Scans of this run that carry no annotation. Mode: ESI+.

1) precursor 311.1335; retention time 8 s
71.0858	2
73.0471	8
76.9629	2
91.0574	34
157.0437	2
185.0085	2
221.0846	22
225.0436	31
226.0449	3
227.0228	4
239.0952	100
240.0966	10
248.8732	3
280.2771	2

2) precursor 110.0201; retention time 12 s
55.0547	1
56.9653	6
67.0546	5
72.9373	2
77.9989	4
79.0181	9
81.0700	2
86.0068	2
87.0041	100
88.0042	8
88.0232	8
89.0023	1
96.0094	13
97.0096	6

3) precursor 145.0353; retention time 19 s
56.9652	5
57.0340	2
62.9295	3
84.9598	100
85.0285	4
85.9633	2
86.0602	2
97.0077	6
102.9703	24
103.9557	3
118.9675	2
120.9809	14
121.9662	21
122.0193	90

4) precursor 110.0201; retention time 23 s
55.0547	1
56.9653	7
67.0546	4
72.9373	3
77.9989	4
79.0181	11
81.0700	2
86.0066	4
87.0041	100
88.0042	6
88.0232	9
90.9476	2
96.0093	13
97.0095	4

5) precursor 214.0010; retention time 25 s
57.0703	3
84.9596	7
88.0758	24
95.0492	8
141.0006	16
158.0269	7
172.9747	29
176.9384	5
190.9850	100
191.9850	10
192.9644	31
194.9420	2
197.0924	3
214.0013	20

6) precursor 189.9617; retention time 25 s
105.9628	22
116.9661	43
121.9664	50
138.9864	7
139.9824	74
149.0231	17
165.9816	9
166.9450	23
166.9805	48
167.0553	19
167.9771	100
172.9752	17
184.9562	33
189.9613	9

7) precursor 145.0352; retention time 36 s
56.9652	3
62.9294	3
71.0494	2
81.0699	3
84.9598	100
85.0283	3
85.9631	3
97.0076	7
102.9703	27
103.9556	2
120.9808	16
121.9661	24
122.0192	93
138.9914	2

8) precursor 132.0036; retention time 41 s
71.9296	14
72.9374	100
86.0965	11
88.0043	9
89.0020	4
89.9398	11
90.9477	46
97.0085	12
99.0033	32
107.9504	21
108.9583	15
113.9637	70
122.0192	61
125.9610	31

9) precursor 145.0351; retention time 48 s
56.9653	3
62.9295	2
81.0700	2
84.9598	100
85.0286	2
85.9630	3
97.0074	6
99.0441	2
102.9702	28
103.9557	2
120.9808	14
121.9661	19
122.0192	91
138.9911	2

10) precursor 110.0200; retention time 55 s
55.0548	2
56.9652	6
67.0546	4
72.9373	3
77.9988	5
79.0180	14
81.0699	1
86.0065	3
87.0041	100
88.0041	3
88.0231	10
90.9476	2
96.0092	13
97.0096	3

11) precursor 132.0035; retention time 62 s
71.9296	17
72.9374	100
86.0965	7
88.0042	8
89.0020	6
89.9400	9
90.9477	49
97.0079	12
99.0033	33
107.9504	18
108.9582	12
113.9637	69
122.0192	67
125.9610	33

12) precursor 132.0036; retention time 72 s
71.9295	15
72.9374	100
86.0965	6
88.0042	5
89.0019	4
89.9400	10
90.9477	50
97.0083	12
99.0033	30
107.9504	15
108.9583	11
113.9637	68
122.0193	69
125.9610	30

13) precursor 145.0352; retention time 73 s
56.9653	4
62.9294	2
81.0701	2
84.9598	100
85.0285	3
85.9631	3
97.0076	6
99.0441	2
102.9703	28
103.9556	2
120.9809	15
121.9662	19
122.0193	95
145.0353	2

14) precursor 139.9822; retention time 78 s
56.9653	3
70.9421	3
74.0967	28
80.9452	12
95.0856	5
98.9556	4
111.9684	6
112.9665	3
115.9699	4
116.9661	100
117.9661	5
121.0285	5
129.9792	3
139.9822	56

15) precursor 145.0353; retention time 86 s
56.9653	3
62.9295	2
81.0701	2
84.9599	100
85.0286	2
85.9632	2
97.0077	6
99.0441	2
102.9703	25
104.0085	2
118.9673	2
120.9809	15
121.9663	19
122.0193	96

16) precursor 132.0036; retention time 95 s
71.9297	13
72.9374	100
86.0966	8
88.0043	5
88.0227	4
89.9399	10
90.9478	49
97.0078	13
99.0034	34
107.9505	16
108.9586	13
113.9638	64
122.0193	71
125.9611	24

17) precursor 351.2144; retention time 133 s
95.0853	2
123.0803	3
168.1636	3
237.1096	3
262.1876	3
333.2047	3
351.2144	100

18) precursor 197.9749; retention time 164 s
62.9822	100
84.9118	1
90.9765	10
115.8829	1
126.0661	2
129.9876	82
158.1542	3

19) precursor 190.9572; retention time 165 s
59.0496	1
105.9629	3
106.9044	3
108.9043	100
149.0233	1
149.9309	61
167.9413	17

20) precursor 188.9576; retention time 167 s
106.9046	100
147.9311	64
148.9342	1
165.9416	20
188.9577	1

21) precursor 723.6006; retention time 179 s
59.0495	57
59.9334	5
117.0911	20
129.9870	16
267.3012	6
479.1283	6
520.8066	6
536.2141	5
540.1245	6
723.6042	100

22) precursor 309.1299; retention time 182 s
57.9108	5
62.0859	4
64.0278	5
64.9777	11
75.9758	5
90.9769	24
135.0032	24
151.0967	6
172.9784	6
245.0115	6
257.9070	7
309.1296	100

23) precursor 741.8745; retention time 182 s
64.9778	6
90.9766	65
129.9876	97
151.0569	5
158.9642	54
197.8083	6
197.9748	29
225.9485	6
226.9515	80
265.9615	100
333.9483	7
336.7870	7
362.9271	6
688.5853	7

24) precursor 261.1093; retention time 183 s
62.9823	6
70.0638	5
85.9234	6
85.9287	5
90.9766	100
243.1217	5
261.1073	59

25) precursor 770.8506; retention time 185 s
88.8632	3
90.9766	43
158.9643	55
226.9515	100
294.9392	4
349.9291	3
362.9257	11
393.1463	3
430.9109	5
684.8538	4

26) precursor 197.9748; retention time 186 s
62.9821	100
85.9977	1
90.9769	8
91.0540	1
129.9876	83
130.9910	1
146.0553	1

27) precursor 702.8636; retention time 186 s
77.9340	2
90.9766	48
129.9873	3
158.9641	63
159.9676	2
226.9515	100
227.9546	2
244.7252	2
294.9381	4
362.9272	16
430.9134	4
506.3936	2

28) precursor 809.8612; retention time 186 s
62.9818	6
90.9768	61
129.9874	82
158.9643	48
197.9746	15
226.9519	65
265.9612	100
448.7229	8
691.2051	8
791.6768	7

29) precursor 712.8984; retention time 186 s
62.9822	6
89.1183	5
90.9765	29
129.9876	100
137.9270	6
158.9638	35
197.9749	13
226.9512	37
236.9859	13
265.9624	67
304.9716	31
344.6669	6
452.9512	7
505.4825	6

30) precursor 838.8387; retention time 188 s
78.9926	3
90.9766	46
129.9874	5
158.9642	60
226.9516	100
265.9597	6
268.2758	4
362.9263	8
430.9116	8
495.2699	5
633.4265	5
798.0327	5

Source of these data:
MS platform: Q Exactive
Method: C18 RP UHPLC positive, Q Exactive
Run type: blank
Study: Neurogerm Core buffer-stored samples.
